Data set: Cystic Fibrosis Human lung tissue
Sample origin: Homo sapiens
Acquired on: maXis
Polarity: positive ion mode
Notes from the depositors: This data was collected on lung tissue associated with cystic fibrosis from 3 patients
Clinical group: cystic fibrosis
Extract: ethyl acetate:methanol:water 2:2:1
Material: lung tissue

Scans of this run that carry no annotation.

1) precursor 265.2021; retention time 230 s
peak_mz: 100.0779 rel_int: 2
peak_mz: 105.0702 rel_int: 1
peak_mz: 107.0867 rel_int: 2
peak_mz: 112.1122 rel_int: 2
peak_mz: 145.1003 rel_int: 1
peak_mz: 161.1312 rel_int: 1
peak_mz: 173.1305 rel_int: 1
peak_mz: 198.1546 rel_int: 14
peak_mz: 205.1631 rel_int: 2
peak_mz: 206.1698 rel_int: 3
peak_mz: 207.1609 rel_int: 8
peak_mz: 214.1673 rel_int: 2
peak_mz: 215.1743 rel_int: 2
peak_mz: 235.1725 rel_int: 14
peak_mz: 244.1783 rel_int: 39
peak_mz: 245.1852 rel_int: 2
peak_mz: 256.1965 rel_int: 4
peak_mz: 265.2020 rel_int: 100

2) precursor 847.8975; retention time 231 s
peak_mz: 129.1009 rel_int: 24
peak_mz: 147.1109 rel_int: 7
peak_mz: 198.1228 rel_int: 6
peak_mz: 226.1211 rel_int: 14
peak_mz: 244.1262 rel_int: 19
peak_mz: 262.1395 rel_int: 19
peak_mz: 355.1606 rel_int: 13
peak_mz: 373.1672 rel_int: 14
peak_mz: 405.2056 rel_int: 6
peak_mz: 409.2018 rel_int: 10
peak_mz: 585.2540 rel_int: 5
peak_mz: 662.3262 rel_int: 6
peak_mz: 666.3299 rel_int: 8
peak_mz: 725.8530 rel_int: 6
peak_mz: 727.3452 rel_int: 5
peak_mz: 839.3957 rel_int: 6
peak_mz: 845.4028 rel_int: 5
peak_mz: 847.8989 rel_int: 100

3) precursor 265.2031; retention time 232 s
peak_mz: 100.0759 rel_int: 2
peak_mz: 107.0860 rel_int: 2
peak_mz: 112.1119 rel_int: 2
peak_mz: 198.1554 rel_int: 14
peak_mz: 205.1623 rel_int: 2
peak_mz: 206.1698 rel_int: 6
peak_mz: 207.1594 rel_int: 6
peak_mz: 214.1667 rel_int: 2
peak_mz: 235.1730 rel_int: 15
peak_mz: 244.1787 rel_int: 50
peak_mz: 245.1811 rel_int: 3
peak_mz: 256.1958 rel_int: 4
peak_mz: 265.2027 rel_int: 100

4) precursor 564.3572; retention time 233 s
peak_mz: 120.0814 rel_int: 20
peak_mz: 129.1016 rel_int: 100
peak_mz: 130.1086 rel_int: 25
peak_mz: 133.0885 rel_int: 18
peak_mz: 136.0774 rel_int: 16
peak_mz: 147.1140 rel_int: 25
peak_mz: 157.0910 rel_int: 19
peak_mz: 181.0573 rel_int: 42
peak_mz: 185.0906 rel_int: 25
peak_mz: 198.1181 rel_int: 16
peak_mz: 201.0901 rel_int: 18
peak_mz: 213.0850 rel_int: 43
peak_mz: 215.1365 rel_int: 24
peak_mz: 217.0815 rel_int: 28
peak_mz: 218.0805 rel_int: 16
peak_mz: 226.1156 rel_int: 50
peak_mz: 226.1551 rel_int: 19
peak_mz: 231.1442 rel_int: 17
peak_mz: 240.1322 rel_int: 37
peak_mz: 243.1286 rel_int: 20
peak_mz: 244.1296 rel_int: 41
peak_mz: 245.0739 rel_int: 16
peak_mz: 262.1408 rel_int: 31
peak_mz: 277.1162 rel_int: 16
peak_mz: 344.1224 rel_int: 20
peak_mz: 346.1260 rel_int: 33
peak_mz: 360.2146 rel_int: 20
peak_mz: 391.1907 rel_int: 15
peak_mz: 409.1963 rel_int: 16
peak_mz: 427.2062 rel_int: 19
peak_mz: 520.2736 rel_int: 39
peak_mz: 547.3426 rel_int: 26
peak_mz: 555.2580 rel_int: 29
peak_mz: 555.7700 rel_int: 17
peak_mz: 559.9329 rel_int: 22
peak_mz: 560.2611 rel_int: 18

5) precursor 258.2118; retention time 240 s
peak_mz: 100.1110 rel_int: 11
peak_mz: 173.1317 rel_int: 8
peak_mz: 249.2096 rel_int: 6
peak_mz: 258.2119 rel_int: 100

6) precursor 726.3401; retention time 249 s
peak_mz: 129.1019 rel_int: 26
peak_mz: 166.0831 rel_int: 4
peak_mz: 201.0882 rel_int: 3
peak_mz: 209.0880 rel_int: 3
peak_mz: 213.0889 rel_int: 4
peak_mz: 226.1181 rel_int: 8
peak_mz: 227.0654 rel_int: 4
peak_mz: 240.1336 rel_int: 11
peak_mz: 241.1426 rel_int: 3
peak_mz: 243.1286 rel_int: 3
peak_mz: 244.1278 rel_int: 5
peak_mz: 245.1320 rel_int: 3
peak_mz: 258.1395 rel_int: 4
peak_mz: 277.1531 rel_int: 4
peak_mz: 294.1788 rel_int: 12
peak_mz: 295.1761 rel_int: 3
peak_mz: 332.1190 rel_int: 3
peak_mz: 344.1227 rel_int: 4
peak_mz: 355.1626 rel_int: 5
peak_mz: 371.2270 rel_int: 3
peak_mz: 415.1667 rel_int: 4
peak_mz: 416.1783 rel_int: 4
peak_mz: 423.2200 rel_int: 6
peak_mz: 443.2152 rel_int: 4
peak_mz: 447.1551 rel_int: 3
peak_mz: 536.3024 rel_int: 4
peak_mz: 540.2574 rel_int: 3
peak_mz: 544.2079 rel_int: 9
peak_mz: 545.2120 rel_int: 3
peak_mz: 585.2529 rel_int: 3
peak_mz: 630.2861 rel_int: 4
peak_mz: 658.2900 rel_int: 5
peak_mz: 716.2762 rel_int: 5
peak_mz: 723.8615 rel_int: 6
peak_mz: 724.3627 rel_int: 5
peak_mz: 726.3418 rel_int: 100

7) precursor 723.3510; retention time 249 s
peak_mz: 101.1066 rel_int: 11
peak_mz: 129.1021 rel_int: 100
peak_mz: 130.1069 rel_int: 11
peak_mz: 147.0762 rel_int: 11
peak_mz: 198.1259 rel_int: 13
peak_mz: 209.0877 rel_int: 21
peak_mz: 213.0828 rel_int: 10
peak_mz: 226.1160 rel_int: 22
peak_mz: 227.0630 rel_int: 9
peak_mz: 237.1224 rel_int: 9
peak_mz: 240.1345 rel_int: 36
peak_mz: 244.1234 rel_int: 16
peak_mz: 258.1432 rel_int: 13
peak_mz: 267.1390 rel_int: 19
peak_mz: 277.1511 rel_int: 12
peak_mz: 294.1793 rel_int: 40
peak_mz: 295.1812 rel_int: 9
peak_mz: 344.1236 rel_int: 16
peak_mz: 355.1610 rel_int: 8
peak_mz: 373.1822 rel_int: 9
peak_mz: 415.1646 rel_int: 22
peak_mz: 423.2199 rel_int: 11
peak_mz: 455.1528 rel_int: 10
peak_mz: 458.6874 rel_int: 11
peak_mz: 485.2147 rel_int: 9
peak_mz: 526.1904 rel_int: 8
peak_mz: 536.3043 rel_int: 10
peak_mz: 544.2089 rel_int: 44
peak_mz: 545.2070 rel_int: 12
peak_mz: 585.2485 rel_int: 8
peak_mz: 657.2908 rel_int: 12
peak_mz: 716.2842 rel_int: 8
peak_mz: 723.3418 rel_int: 22

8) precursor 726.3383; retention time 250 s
peak_mz: 129.1014 rel_int: 43
peak_mz: 130.1062 rel_int: 4
peak_mz: 184.1037 rel_int: 3
peak_mz: 185.0885 rel_int: 3
peak_mz: 209.0912 rel_int: 4
peak_mz: 213.0840 rel_int: 2
peak_mz: 215.1381 rel_int: 3
peak_mz: 222.1199 rel_int: 2
peak_mz: 226.1175 rel_int: 7
peak_mz: 227.0690 rel_int: 3
peak_mz: 230.1141 rel_int: 4
peak_mz: 240.1317 rel_int: 14
peak_mz: 243.1331 rel_int: 3
peak_mz: 244.1260 rel_int: 10
peak_mz: 247.0605 rel_int: 2
peak_mz: 258.1439 rel_int: 4
peak_mz: 277.1498 rel_int: 4
peak_mz: 294.1829 rel_int: 11
peak_mz: 314.1604 rel_int: 2
peak_mz: 344.1260 rel_int: 5
peak_mz: 373.1705 rel_int: 3
peak_mz: 405.2117 rel_int: 2
peak_mz: 415.1603 rel_int: 4
peak_mz: 423.2162 rel_int: 8
peak_mz: 445.2186 rel_int: 3
peak_mz: 470.2110 rel_int: 4
peak_mz: 536.3015 rel_int: 3
peak_mz: 544.2063 rel_int: 6
peak_mz: 545.2059 rel_int: 3
peak_mz: 658.2850 rel_int: 3
peak_mz: 665.3550 rel_int: 2
peak_mz: 716.3108 rel_int: 3
peak_mz: 717.2964 rel_int: 2
peak_mz: 722.8915 rel_int: 2
peak_mz: 723.8403 rel_int: 3
peak_mz: 726.3409 rel_int: 100

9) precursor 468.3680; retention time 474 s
peak_mz: 313.2717 rel_int: 6
peak_mz: 468.3682 rel_int: 100

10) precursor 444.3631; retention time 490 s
peak_mz: 385.3012 rel_int: 5
peak_mz: 444.3667 rel_int: 100

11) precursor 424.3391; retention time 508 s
peak_mz: 95.0842 rel_int: 17
peak_mz: 121.0976 rel_int: 14
peak_mz: 144.1019 rel_int: 17
peak_mz: 265.2520 rel_int: 14
peak_mz: 363.2497 rel_int: 27
peak_mz: 367.2803 rel_int: 26
peak_mz: 368.2854 rel_int: 13
peak_mz: 424.3399 rel_int: 100

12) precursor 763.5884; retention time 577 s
peak_mz: 125.0011 rel_int: 4
peak_mz: 184.0717 rel_int: 100
peak_mz: 185.0764 rel_int: 10
peak_mz: 186.0757 rel_int: 4
peak_mz: 759.5720 rel_int: 10
peak_mz: 760.5817 rel_int: 17
peak_mz: 761.5881 rel_int: 10
